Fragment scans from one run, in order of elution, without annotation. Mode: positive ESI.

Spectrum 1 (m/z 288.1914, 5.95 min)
- BIG PEAKS (over 20%): 175.061	186.053	288.194
- MID-SIZE PEAKS (5 to 20%): 116.049	119.069	147.063	160.075	172.079	174.054	176.066	187.054	188.070	189.082	190.085	286.177
- SMALL PEAKS (up to 5%): 161.037	177.095	193.100	200.098	226.219	263.104	285.287

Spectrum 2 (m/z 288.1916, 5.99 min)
- BIG PEAKS (over 20%): 175.060	286.179	288.191
- MID-SIZE PEAKS (5 to 20%): 130.064	146.055	147.052	176.065	186.057	188.072	189.073	226.219
- SMALL PEAKS (up to 5%): 132.043	184.084	202.096	204.085	230.118

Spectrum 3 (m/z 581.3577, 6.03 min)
- BIG PEAKS (over 20%): 411.236	435.309	581.362
- MID-SIZE PEAKS (5 to 20%): 169.045	211.123	215.132	219.133	265.183	336.076	365.109	385.212	436.330	519.263

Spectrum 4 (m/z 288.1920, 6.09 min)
- BIG PEAKS (over 20%): 175.061	186.051	286.174	288.195
- MID-SIZE PEAKS (5 to 20%): 147.080	156.084	158.059	162.057	176.057	188.076	189.073	230.109
- SMALL PEAKS (up to 5%): 132.043	144.046	151.092	200.107	201.077	202.090	271.136

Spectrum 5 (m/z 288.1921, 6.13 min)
- BIG PEAKS (over 20%): 175.056	286.183	288.195
- MID-SIZE PEAKS (5 to 20%): 146.055	174.054	186.051	188.063	189.074	198.127	199.067	200.072	226.216	241.849	270.183
- SMALL PEAKS (up to 5%): 92.051	159.061

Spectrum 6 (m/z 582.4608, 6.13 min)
- BIG PEAKS (over 20%): 311.294	368.350	369.355
- MID-SIZE PEAKS (5 to 20%): 102.090	212.085	239.166	312.295	313.099	325.192	339.121	385.219	394.365	425.256	435.288
- SMALL PEAKS (up to 5%): 287.196	288.191	298.200	313.313	368.206	386.208	501.384	563.714

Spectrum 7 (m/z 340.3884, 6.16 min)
- BIG PEAKS (over 20%): 72.081	175.062	195.072	231.126	235.107	237.134	245.081	282.142	324.365

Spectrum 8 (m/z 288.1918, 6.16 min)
- BIG PEAKS (over 20%): 146.059	159.069	175.062	186.050	202.081	226.212	286.178
- MID-SIZE PEAKS (5 to 20%): 115.967	176.062	188.069	200.108	227.208	240.128

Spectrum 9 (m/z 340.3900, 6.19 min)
- BIG PEAKS (over 20%): 340.391
- MID-SIZE PEAKS (5 to 20%): 95.079	123.033	192.181	314.353	324.355

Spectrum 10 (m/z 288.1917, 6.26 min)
- BIG PEAKS (over 20%): 175.062	186.053	188.067	286.180	288.193
- MID-SIZE PEAKS (5 to 20%): 135.108	146.058	147.069	159.053	174.055	176.060	186.132	187.063	189.065	227.218
- SMALL PEAKS (up to 5%): 158.973	202.088	225.234	247.122	270.246

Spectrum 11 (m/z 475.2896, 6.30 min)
- BIG PEAKS (over 20%): 251.047	307.109	363.167
- MID-SIZE PEAKS (5 to 20%): 54.931	91.020	183.048	227.149	251.155	288.071	308.108	313.278	339.143	364.164	365.175	419.252	431.204	431.919	465.398

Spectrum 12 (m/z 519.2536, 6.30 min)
- BIG PEAKS (over 20%): 363.165	519.256
- MID-SIZE PEAKS (5 to 20%): 198.137	251.047	252.055	261.163	308.113	365.180	517.426
- SMALL PEAKS (up to 5%): 287.120	307.114	313.210	331.114	364.172	395.355	477.299

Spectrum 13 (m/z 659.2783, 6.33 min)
- BIG PEAKS (over 20%): 659.279
- MID-SIZE PEAKS (5 to 20%): 247.211	287.206	352.944	353.112	357.233	520.259	521.283	656.297
- SMALL PEAKS (up to 5%): 159.109	315.119	519.256	657.587

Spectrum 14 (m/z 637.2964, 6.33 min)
- BIG PEAKS (over 20%): 337.018	393.080	525.174	581.232	582.240	637.294
- MID-SIZE PEAKS (5 to 20%): 90.972	169.069	225.060	228.053	243.934	283.266	286.181	295.102	338.016	510.861	526.176	561.248	568.261	610.786	634.131	634.427

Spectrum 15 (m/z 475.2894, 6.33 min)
- BIG PEAKS (over 20%): 251.041	307.109	363.167
- MID-SIZE PEAKS (5 to 20%): 173.079	175.022	252.055	270.066	308.124	364.181	399.192	409.175	419.220	472.438

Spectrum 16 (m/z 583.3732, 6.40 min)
- BIG PEAKS (over 20%): 187.057	239.162	267.196	325.227	385.216	386.216	437.323
- MID-SIZE PEAKS (5 to 20%): 130.168	210.085	211.130	272.261	295.159	301.213	302.214	357.182	387.237	413.244	438.309	452.319	453.726	479.435	581.519

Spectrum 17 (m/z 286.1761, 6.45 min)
- BIG PEAKS (over 20%): 130.066	174.054	175.062	186.059	188.073	200.068	201.079	202.078	211.130	226.114	226.219	258.175	272.204	286.179
- MID-SIZE PEAKS (5 to 20%): 171.065	187.063	259.200

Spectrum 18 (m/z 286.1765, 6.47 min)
- BIG PEAKS (over 20%): 146.057	175.060	186.054	188.072	202.082	284.298	286.177
- MID-SIZE PEAKS (5 to 20%): 110.072	174.050	176.070	197.080	199.081	200.108	201.083	258.186	270.235

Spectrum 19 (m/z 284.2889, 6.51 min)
- BIG PEAKS (over 20%): 125.091	175.060	183.109	186.055	202.085
- MID-SIZE PEAKS (5 to 20%): 83.083	85.094	88.077	107.077	163.139	172.159	174.063	189.153	197.081	200.072

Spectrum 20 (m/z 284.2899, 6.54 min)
- BIG PEAKS (over 20%): 175.062	186.053	226.089	284.292
- MID-SIZE PEAKS (5 to 20%): 74.058	83.083	88.073	140.065	147.114	158.146	159.064	163.146	167.136	178.029	182.092	183.069	185.080	188.073	198.092	227.111	254.165	282.159

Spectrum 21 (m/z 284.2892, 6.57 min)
- BIG PEAKS (over 20%): 81.068	83.083	91.057	102.090	107.057	119.083	120.094	121.060	135.115	147.063	175.054	176.061	183.068	186.055	188.063	198.093	212.085	226.091	227.100	228.108	240.266	282.163

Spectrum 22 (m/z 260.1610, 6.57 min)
- BIG PEAKS (over 20%): 175.060	260.163
- MID-SIZE PEAKS (5 to 20%): 146.049	147.067	162.049	186.062	188.076	189.075	191.077	203.076

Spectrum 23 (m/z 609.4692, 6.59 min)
- BIG PEAKS (over 20%): 327.222	328.228
- MID-SIZE PEAKS (5 to 20%): 137.101	260.145	283.259	301.212	327.832	329.169	339.308	359.225	397.387	497.295	517.497	519.355	592.479
- SMALL PEAKS (up to 5%): 113.115	285.244	326.267	587.494

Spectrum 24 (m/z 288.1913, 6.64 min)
- BIG PEAKS (over 20%): 174.049	175.061	176.067	186.055	188.071	286.185
- MID-SIZE PEAKS (5 to 20%): 142.064	147.069	158.063	159.070	187.055	200.126	201.074	203.086	214.129	227.122	272.210	274.159

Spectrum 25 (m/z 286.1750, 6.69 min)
- BIG PEAKS (over 20%): 175.061	186.053	188.073	200.073	284.290	286.178
- MID-SIZE PEAKS (5 to 20%): 68.886	117.069	127.989	146.066	147.060	174.064	183.058	190.093	202.084

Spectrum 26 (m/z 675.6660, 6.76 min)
- BIG PEAKS (over 20%): 338.342
- MID-SIZE PEAKS (5 to 20%): 111.078	121.096	149.133	167.138	184.168	198.185	205.191	217.105	219.197	226.212	235.236	254.250	265.958	268.259	303.309	309.178	312.196	321.314	322.328	339.351	381.259

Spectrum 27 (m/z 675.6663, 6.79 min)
- BIG PEAKS (over 20%): 303.303	321.316	338.343
- MID-SIZE PEAKS (5 to 20%): 97.100	109.099	114.088	135.116	139.110	142.124	149.135	163.142	167.143	169.046	205.191	265.251	304.305	308.169	314.207	323.320	339.343	353.248	673.373

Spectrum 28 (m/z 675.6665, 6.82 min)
- BIG PEAKS (over 20%): 321.314	338.344	339.347
- MID-SIZE PEAKS (5 to 20%): 135.116	149.130	184.165	198.183	212.199	240.234	254.252	303.304	304.306	322.323
- SMALL PEAKS (up to 5%): 95.084	97.100	111.112	114.089	142.116	170.153	177.164	181.157	381.259

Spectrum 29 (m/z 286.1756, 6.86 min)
- BIG PEAKS (over 20%): 146.058	175.059	186.052	187.058	188.071	286.176
- MID-SIZE PEAKS (5 to 20%): 147.069	173.081	174.055	176.062	185.081	189.092	200.063	255.102	284.342

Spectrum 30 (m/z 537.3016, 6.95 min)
- BIG PEAKS (over 20%): 537.309
- MID-SIZE PEAKS (5 to 20%): 123.116	175.064	255.131	329.241	330.245	535.405
- SMALL PEAKS (up to 5%): 112.121	283.298	285.233	286.173	288.223	313.312	421.320	475.324	493.393	495.377	534.397	534.699

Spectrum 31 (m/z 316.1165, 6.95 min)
- BIG PEAKS (over 20%): 135.078	154.014	175.056	260.054	262.053	314.210	316.112
- MID-SIZE PEAKS (5 to 20%): 107.041	146.050	156.017	169.078	174.059	188.069	200.066	215.084	232.047	254.246	255.253	263.145	286.217	300.079	303.239

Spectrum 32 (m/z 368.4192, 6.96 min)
- BIG PEAKS (over 20%): 368.421
- SMALL PEAKS (up to 5%): 137.123	145.111	310.307	324.322	325.323	330.164	365.290	366.290

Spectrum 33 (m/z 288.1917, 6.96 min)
- BIG PEAKS (over 20%): 175.059	186.057	188.070	286.179	288.194
- MID-SIZE PEAKS (5 to 20%): 146.059	147.064	159.069	187.055	200.061	201.066	202.087	226.213	227.207	230.109
- SMALL PEAKS (up to 5%): 148.071	160.038	172.075	184.075	203.103	242.196	270.245

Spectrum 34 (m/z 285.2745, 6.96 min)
- BIG PEAKS (over 20%): 133.041	175.060	186.054	187.052	188.068	200.064
- MID-SIZE PEAKS (5 to 20%): 146.059	147.044	161.044	162.049	174.062	176.070	189.075	198.092	202.074	208.231	226.221	242.106

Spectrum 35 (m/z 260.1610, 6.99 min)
- BIG PEAKS (over 20%): 119.069	146.061	147.067	175.059
- MID-SIZE PEAKS (5 to 20%): 109.104	133.056	162.049	174.045	176.061	177.060	186.072	188.071	189.073	190.074	203.085	246.120	258.150

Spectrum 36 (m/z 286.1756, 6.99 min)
- BIG PEAKS (over 20%): 175.056	186.052	286.179
- MID-SIZE PEAKS (5 to 20%): 146.057	147.070	156.044	158.065	174.054	176.067	187.060	188.069	189.077	197.080	200.070	201.073	210.084	212.112	214.085
- SMALL PEAKS (up to 5%): 172.075	217.099	239.988	284.295

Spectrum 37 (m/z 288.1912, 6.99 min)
- BIG PEAKS (over 20%): 175.065	186.051	188.065	286.175	288.192
- MID-SIZE PEAKS (5 to 20%): 143.068	174.045	176.069	187.060	200.071	202.086	226.212	254.999	286.084
- SMALL PEAKS (up to 5%): 130.065	146.054	185.089	189.069	201.073	273.165

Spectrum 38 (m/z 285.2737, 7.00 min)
- BIG PEAKS (over 20%): 175.058	186.050
- MID-SIZE PEAKS (5 to 20%): 91.051	115.055	132.035	146.057	147.079	174.071	176.069	185.080	188.061	189.073	200.053	212.057	214.076	226.214	240.196
- SMALL PEAKS (up to 5%): 187.059

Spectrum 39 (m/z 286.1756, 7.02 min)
- BIG PEAKS (over 20%): 175.062	186.051	188.070	286.177
- MID-SIZE PEAKS (5 to 20%): 144.092	146.060	147.064	172.073	176.062	177.061	182.101	184.067	187.052	200.065	202.087	214.091	226.217
- SMALL PEAKS (up to 5%): 159.069	162.049	189.065	201.084	268.164

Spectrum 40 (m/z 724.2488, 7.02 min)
- BIG PEAKS (over 20%): 683.230	684.231	685.230
- MID-SIZE PEAKS (5 to 20%): 359.047	415.106	667.194	668.198	669.195	686.235
- SMALL PEAKS (up to 5%): 279.117	333.032	361.035	387.069	399.085	401.079	417.112	433.114	613.146	627.168	628.174	629.160	721.351

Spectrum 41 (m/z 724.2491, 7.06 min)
- BIG PEAKS (over 20%): 683.234	684.236	685.233
- MID-SIZE PEAKS (5 to 20%): 359.048	399.082	667.202	669.216	686.234
- SMALL PEAKS (up to 5%): 333.030	335.038	360.047	381.076	415.106	493.150	494.148	550.208	627.169	668.205	670.203	721.357	722.358

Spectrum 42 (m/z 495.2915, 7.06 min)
- BIG PEAKS (over 20%): 270.247	495.296
- MID-SIZE PEAKS (5 to 20%): 90.979	102.129	111.118	124.088	140.134	174.005	311.298	323.196	394.295	451.326	480.428	493.362
- SMALL PEAKS (up to 5%): 425.377	452.324

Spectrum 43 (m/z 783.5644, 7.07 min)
- BIG PEAKS (over 20%): 393.298	413.265
- MID-SIZE PEAKS (5 to 20%): 394.300	414.278
- SMALL PEAKS (up to 5%): 161.105	194.904	281.173	301.144	314.207	395.319	415.275	441.309	595.341

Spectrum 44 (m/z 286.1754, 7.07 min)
- BIG PEAKS (over 20%): 147.067	174.053	175.064	176.071	186.055	187.055	189.078	200.073	226.221
- MID-SIZE PEAKS (5 to 20%): 119.077	133.049	146.062	158.067	180.086	188.071	196.071	201.066	203.186	212.867	270.121	284.192	284.331

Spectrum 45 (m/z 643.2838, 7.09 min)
- BIG PEAKS (over 20%): 235.053	238.148	243.062	253.101	260.172	274.181	283.259	284.267	285.268	288.193	304.209	312.300	364.404	378.905	640.412	640.966
- MID-SIZE PEAKS (5 to 20%): 244.246	286.184	311.292	332.116	409.270	443.297

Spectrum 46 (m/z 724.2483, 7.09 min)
- BIG PEAKS (over 20%): 683.236	684.239	685.233
- MID-SIZE PEAKS (5 to 20%): 359.048	627.175	667.205	669.200	686.243
- SMALL PEAKS (up to 5%): 226.950	333.033	399.080	401.074	414.262	415.109	416.120	417.113	433.120	549.216	628.173	668.210	721.357	722.361

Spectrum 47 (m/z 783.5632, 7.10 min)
- BIG PEAKS (over 20%): 393.299	413.267
- MID-SIZE PEAKS (5 to 20%): 394.301	414.267
- SMALL PEAKS (up to 5%): 301.144	395.312

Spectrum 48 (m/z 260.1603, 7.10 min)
- BIG PEAKS (over 20%): 175.062	260.164
- MID-SIZE PEAKS (5 to 20%): 118.064	146.060	147.059	158.091	176.067	186.056	188.072
- SMALL PEAKS (up to 5%): 119.077	134.066	174.050	177.071	189.066

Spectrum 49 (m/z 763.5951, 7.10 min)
- BIG PEAKS (over 20%): 393.296
- MID-SIZE PEAKS (5 to 20%): 226.950	288.195	360.322	361.325	394.297	395.300	403.257	425.344	427.311	429.363	487.314
- SMALL PEAKS (up to 5%): 183.231	221.149	260.143	271.884	290.209	340.309	352.960	493.298	695.375	697.360

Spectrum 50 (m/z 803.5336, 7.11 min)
- BIG PEAKS (over 20%): 413.267	414.266
- MID-SIZE PEAKS (5 to 20%): 301.138	452.091
- SMALL PEAKS (up to 5%): 158.958	175.075	182.196	210.262	227.940	263.862	288.182	329.226	340.215	346.309	393.293	394.302	403.308	415.291	417.343	431.277	464.404	711.460

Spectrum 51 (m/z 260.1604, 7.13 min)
- BIG PEAKS (over 20%): 175.059	186.050	260.162
- MID-SIZE PEAKS (5 to 20%): 92.058	146.054	147.069	162.048	176.066	188.071	189.080	190.093	245.133	258.139
- SMALL PEAKS (up to 5%): 200.072	248.136

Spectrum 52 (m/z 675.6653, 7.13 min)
- BIG PEAKS (over 20%): 321.314	338.340
- MID-SIZE PEAKS (5 to 20%): 114.089	149.126	156.140	260.167	303.306	304.305	322.318	339.349
- SMALL PEAKS (up to 5%): 111.118	139.109	163.142	170.158	181.159	198.188	219.209	240.224	254.241	282.274	296.297	340.344

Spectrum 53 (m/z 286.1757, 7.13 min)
- BIG PEAKS (over 20%): 146.063	175.059	186.054	201.077	284.326
- MID-SIZE PEAKS (5 to 20%): 132.080	147.061	159.078	160.084	168.077	172.068	174.122	176.062	188.070	192.084	200.072	202.083	202.188	212.105	226.211

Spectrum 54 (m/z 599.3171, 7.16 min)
- BIG PEAKS (over 20%): 260.162	599.322
- MID-SIZE PEAKS (5 to 20%): 261.167
- SMALL PEAKS (up to 5%): 117.987	156.085	174.071	203.140	208.987	211.093	258.145	288.198	310.207	311.297	321.170	323.069	329.262	333.184	403.011	509.352	554.445	570.150	596.437

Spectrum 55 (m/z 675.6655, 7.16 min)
- BIG PEAKS (over 20%): 321.311	338.338
- MID-SIZE PEAKS (5 to 20%): 83.078	94.074	111.077	181.185	212.191	226.220	258.114	268.258	286.182	288.196	296.288	303.304	322.329	339.339	360.325	362.919	457.336	502.327	527.318	673.476

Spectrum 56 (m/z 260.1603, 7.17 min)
- BIG PEAKS (over 20%): 147.068	175.062	260.163
- MID-SIZE PEAKS (5 to 20%): 146.060	174.054	176.068	187.055	188.064	189.074	202.087
- SMALL PEAKS (up to 5%): 70.927	130.066	159.077	186.064

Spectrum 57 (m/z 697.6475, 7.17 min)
- BIG PEAKS (over 20%): 360.321
- MID-SIZE PEAKS (5 to 20%): 122.094	146.983	170.957	226.952	256.151	263.125	271.190	289.194	297.276	309.272	311.285	314.202	360.713	361.317	362.319	521.290	601.362	643.365	662.865	664.211	694.464

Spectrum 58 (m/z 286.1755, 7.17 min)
- BIG PEAKS (over 20%): 175.059	186.052	200.074	202.078	286.179
- MID-SIZE PEAKS (5 to 20%): 104.051	146.050	147.070	176.070	187.053	188.063	189.074	197.080	201.083	226.220	284.309
- SMALL PEAKS (up to 5%): 144.077	159.069	160.035	217.090

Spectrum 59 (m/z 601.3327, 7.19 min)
- BIG PEAKS (over 20%): 599.323	601.341
- SMALL PEAKS (up to 5%): 260.160	261.173

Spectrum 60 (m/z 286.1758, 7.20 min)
- BIG PEAKS (over 20%): 175.061	186.055	188.070	286.177
- MID-SIZE PEAKS (5 to 20%): 98.952	134.058	147.055	159.045	160.067	162.049	187.054	199.054	200.071	201.071	202.088	213.247	226.206
- SMALL PEAKS (up to 5%): 130.066	146.055	158.050	168.085	174.057

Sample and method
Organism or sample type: Pseudomonas aeruginosa
MS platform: microTOF LC
Study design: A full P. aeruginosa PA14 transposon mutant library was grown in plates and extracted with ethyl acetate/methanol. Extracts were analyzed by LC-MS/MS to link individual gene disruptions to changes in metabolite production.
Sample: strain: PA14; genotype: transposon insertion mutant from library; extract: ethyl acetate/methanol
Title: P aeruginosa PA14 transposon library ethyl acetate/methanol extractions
